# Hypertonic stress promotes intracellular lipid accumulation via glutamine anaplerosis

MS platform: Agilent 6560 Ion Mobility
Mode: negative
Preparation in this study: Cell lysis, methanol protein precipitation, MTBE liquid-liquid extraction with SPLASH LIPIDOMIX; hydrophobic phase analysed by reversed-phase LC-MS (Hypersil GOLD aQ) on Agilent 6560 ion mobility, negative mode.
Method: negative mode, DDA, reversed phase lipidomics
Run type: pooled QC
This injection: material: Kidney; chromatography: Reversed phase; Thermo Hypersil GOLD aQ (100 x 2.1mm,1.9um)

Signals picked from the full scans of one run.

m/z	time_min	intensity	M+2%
319.001	3.54	3.8e3	-
257.175	3.64	4.8e3	-
586.315	3.68	3.5e3	-
295.227	3.70	5.5e3	-
504.318	3.76	9.3e3	-
313.169	3.77	4.0e3	-
499.266	3.81	7.4e3	-
271.191	3.81	4.0e3	-
562.315	3.84	4.7e3	-
959.597	3.87	5.2e3	-
421.226	3.91	7.1e3	-
525.327	3.91	4.6e3	-
161.045	3.93	5.4e3	-
1382.996	3.93	5.4e3	-
498.300	3.95	1.0e4	-
173.045	3.95	5.3e3	-
513.303	3.96	7.4e3	-
144.992	3.96	5.9e3	-
481.257	3.96	5.6e3	-
1383.999	3.96	4.7e3	-
176.998	3.96	4.2e3	-
241.010	3.96	3.6e3	-
291.006	3.96	3.6e3	-
497.308	3.97	7.2e3	-
974.636	3.97	5.1e3	-
145.050	3.98	5.8e3	-
782.574	3.99	4.9e3	-
973.633	4.00	9.5e3	-
528.275	4.00	4.9e3	-
935.598	4.00	3.8e3	-
620.292	4.02	4.5e3	-
174.956	4.04	4.2e3	-
285.207	4.04	3.8e3	-
1073.665	4.06	5.0e3	-
452.274	4.07	4.4e3	-
1049.664	4.10	6.1e3	-
987.619	4.10	4.6e3	-
321.243	4.12	4.3e3	-
1050.667	4.13	4.0e3	-
295.228	4.16	8.3e3	-
